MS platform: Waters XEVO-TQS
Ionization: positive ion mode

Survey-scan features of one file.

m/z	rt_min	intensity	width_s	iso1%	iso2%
542.014	9.01	5.8e6	8	-	-
69.707	9.02	9.3e6	90	-	-
112.104	9.02	8.2e6	75	-	-
134.902	9.02	7.8e6	60	-	-
215.143	9.02	6.7e6	19	-	-
512.243	9.02	6.4e6	26	-	-
111.976	9.04	8.6e6	84	-	-
393.089	9.04	6.9e6	97	-	-
68.810	9.04	6.8e6	9	-	-
414.859	9.04	5.7e6	9	-	-
96.797	9.04	5.6e6	9	-	-
112.232	9.06	8.1e6	49	-	-
295.314	9.06	7.5e6	34	-	-
414.987	9.06	7.2e6	57	-	-
122.991	9.06	7.2e6	15	-	-
81.107	9.06	7.1e6	47	-	-
206.434	9.06	6.9e6	5	-	-
96.989	9.06	6.9e6	25	-	-
112.296	9.06	6.7e6	61	-	-
108.645	9.06	6.5e6	17	-	-
179.154	9.06	6.3e6	44	-	-
616.922	9.06	6.2e6	5	-	-
542.655	9.07	8.5e6	16	-	-
91.226	9.07	6.8e6	11	-	-
91.161	9.07	6.5e6	9	-	-
56.961	9.07	6.4e6	5	-	-
269.573	9.07	6.4e6	7	-	-
55.873	9.07	5.6e6	6	-	-
135.223	9.09	8.8e6	82	-	-
70.283	9.09	7.7e6	78	-	-
778.319	9.09	7.4e6	26	-	-
512.179	9.09	7.4e6	10	-	-
629.854	9.09	6.6e6	16	-	-
778.576	9.09	6.3e6	69	-	-
150.977	9.09	6.2e6	8	-	-
292.817	9.09	5.9e6	9	-	-
69.835	9.11	1.0e7	93	-	-
121.134	9.11	7.1e6	22	-	-
55.937	9.11	6.9e6	7	-	-
56.001	9.11	6.7e6	16	-	-
123.119	9.11	6.7e6	20	-	-
111.527	9.11	5.8e6	10	-	-
512.307	9.12	8.2e6	7	-	-
512.115	9.12	6.9e6	11	-	-
215.207	9.12	6.0e6	6	-	-
414.923	9.12	5.9e6	17	-	-
70.155	9.14	1.0e7	84	-	-
294.994	9.14	7.2e6	30	-	-
138.681	9.14	6.9e6	12	-	-
71.308	9.14	6.9e6	19	-	-
393.281	9.14	6.9e6	7	-	-
718.460	9.14	6.4e6	27	-	-
57.025	9.14	6.1e6	18	-	-
393.473	9.14	6.0e6	6	-	-
279.562	9.16	9.5e6	7	-	-
134.774	9.16	8.0e6	57	-	-
718.332	9.16	7.8e6	16	-	-
111.847	9.16	7.3e6	53	-	-
335.014	9.16	6.8e6	38	-	-
393.345	9.16	6.2e6	30	-	-
152.962	9.16	6.1e6	8	-	-
138.745	9.16	6.0e6	9	-	-
68.618	9.16	5.9e6	16	-	-
137.528	9.17	9.5e6	65	-	-
97.053	9.17	7.9e6	32	-	-
295.186	9.17	7.2e6	31	-	-
179.026	9.17	6.6e6	22	-	-
56.129	9.17	6.5e6	19	-	-
123.055	9.17	6.2e6	12	-	-
335.334	9.19	7.7e6	56	-	-
718.396	9.19	7.7e6	69	-	-
111.911	9.19	7.2e6	12	-	-
631.775	9.19	6.7e6	9	-	-
112.360	9.19	6.6e6	8	-	-
69.194	9.21	7.7e6	28	-	-
335.206	9.21	7.3e6	62	-	-
80.722	9.21	6.9e6	18	-	-
496.365	9.21	6.5e6	11	-	-
586.319	9.21	6.3e6	13	-	-
132.597	9.21	6.3e6	7	-	-
68.938	9.22	8.2e6	42	-	-
335.270	9.22	8.1e6	46	-	-
68.746	9.22	7.4e6	15	-	-
178.962	9.22	6.7e6	14	-	-
179.090	9.22	6.7e6	13	-	-
121.005	9.22	6.4e6	11	-	-
512.371	9.22	6.1e6	11	-	-
631.839	9.22	5.7e6	10	-	-
214.759	9.22	5.5e6	9	-	-
530.170	9.24	8.6e6	7	-	-
91.097	9.24	6.4e6	6	-	-
295.122	9.24	6.3e6	37	-	-
80.978	9.26	8.0e6	57	-	-
91.226	9.26	7.0e6	7	-	-
622.556	9.27	7.8e6	16	-	-
617.050	9.27	7.7e6	29	-	-
96.925	9.27	7.3e6	46	-	-
97.246	9.27	7.0e6	17	-	-
153.090	9.27	5.9e6	12	-	-
69.002	9.29	8.9e6	59	-	-
705.720	9.29	7.2e6	26	-	-
139.193	9.29	6.8e6	20	-	-
94.748	9.29	6.5e6	7	-	-
718.460	9.29	6.3e6	12	-	-
144.509	9.29	6.2e6	11	-	-
147.326	9.29	5.9e6	4	-	-
240.565	9.31	8.5e6	24	-	-
214.695	9.31	7.8e6	9	-	-
269.573	9.31	7.7e6	12	-	-
133.365	9.31	6.7e6	26	-	-
214.951	9.31	6.6e6	9	-	-
151.553	9.32	9.9e6	81	-	-
123.055	9.32	7.3e6	15	-	-
622.300	9.32	7.1e6	26	-	-
718.268	9.32	7.0e6	7	-	-
140.154	9.32	6.1e6	6	-	-
57.090	9.32	5.9e6	11	-	-
68.810	9.34	8.0e6	32	-	-
215.207	9.34	5.9e6	6	-	-
622.492	9.36	8.1e6	17	-	-
108.773	9.36	7.8e6	72	-	-
123.247	9.36	6.9e6	5	-	-
138.745	9.36	6.9e6	8	-	-
239.861	9.37	1.0e7	36	-	-
622.428	9.37	8.3e6	22	-	-
622.043	9.37	7.8e6	17	-	-
718.524	9.37	7.0e6	31	-	-
125.360	9.37	6.3e6	12	-	-
239.797	9.39	9.6e6	34	-	-
95.260	9.39	8.8e6	34	-	-
622.236	9.39	8.8e6	18	-	-
112.040	9.39	8.7e6	84	-	-
621.979	9.39	7.5e6	8	-	-
292.817	9.39	7.5e6	11	-	-
122.927	9.39	6.7e6	4	-	-
121.070	9.39	6.6e6	25	-	-
57.154	9.39	6.3e6	4	-	-
512.307	9.39	5.6e6	6	-	-
135.031	9.41	8.1e6	43	-	-
622.363	9.41	7.9e6	17	-	-
153.026	9.41	7.6e6	14	-	-
622.107	9.41	7.4e6	20	-	-
69.258	9.41	7.3e6	26	-	-
123.119	9.41	7.1e6	5	-	-
153.218	9.41	5.9e6	10	-	-
239.989	9.42	1.4e7	23	-	-
112.232	9.42	8.9e6	33	-	-
82.644	9.42	8.2e6	22	-	-
239.733	9.42	8.0e6	20	-	-
622.171	9.42	7.5e6	19	-	-
108.645	9.42	7.5e6	13	-	-
121.005	9.42	7.3e6	30	-	-
294.930	9.42	7.1e6	25	-	-
120.813	9.42	6.4e6	15	-	-
111.911	9.42	6.1e6	8	-	-
239.925	9.44	1.3e7	40	-	-
149.376	9.44	8.6e6	30	-	-
240.437	9.46	1.2e7	28	-	-
240.501	9.46	1.0e7	38	-	-
97.182	9.46	7.9e6	19	-	-
94.748	9.46	7.5e6	10	-	-
153.090	9.46	7.3e6	9	-	-
81.235	9.46	7.2e6	11	-	-
778.704	9.46	7.2e6	23	-	-
530.362	9.46	6.4e6	18	-	-
152.962	9.46	6.3e6	11	-	-
109.350	9.47	7.9e6	64	-	-
530.170	9.47	7.2e6	17	-	-
151.169	9.47	6.4e6	14	-	-
317.277	9.47	6.3e6	7	-	-
108.709	9.49	8.2e6	41	-	-
616.986	9.49	7.4e6	33	-	-
295.250	9.49	7.0e6	18	-	-
617.178	9.49	6.9e6	11	-	-
68.746	9.49	6.8e6	12	-	-
150.913	9.49	5.6e6	5	-	-
69.130	9.51	7.3e6	47	-	-
96.989	9.51	7.1e6	10	-	-
240.629	9.51	6.5e6	13	-	-
121.262	9.51	5.9e6	9	-	-
97.118	9.52	7.5e6	19	-	-
111.847	9.52	7.4e6	16	-	-
512.179	9.52	6.9e6	9	-	-
122.863	9.52	6.2e6	9	-	-
178.898	9.52	6.1e6	8	-	-
96.797	9.52	6.0e6	10	-	-
278.538	9.54	8.4e6	62	-	-
121.198	9.54	6.6e6	8	-	-
215.143	9.56	6.7e6	12	-	-
214.759	9.56	6.1e6	9	-	-
81.171	9.57	9.2e6	31	-	-
120.941	9.57	7.2e6	13	-	-
617.050	9.57	6.9e6	5	-	-
292.753	9.57	6.6e6	13	-	-
718.588	9.59	8.4e6	38	-	-
57.025	9.59	6.6e6	14	-	-
121.134	9.59	6.4e6	9	-	-
179.154	9.61	7.6e6	19	-	-
542.590	9.61	7.5e6	36	-	-
106.916	9.61	5.9e6	4	-	-
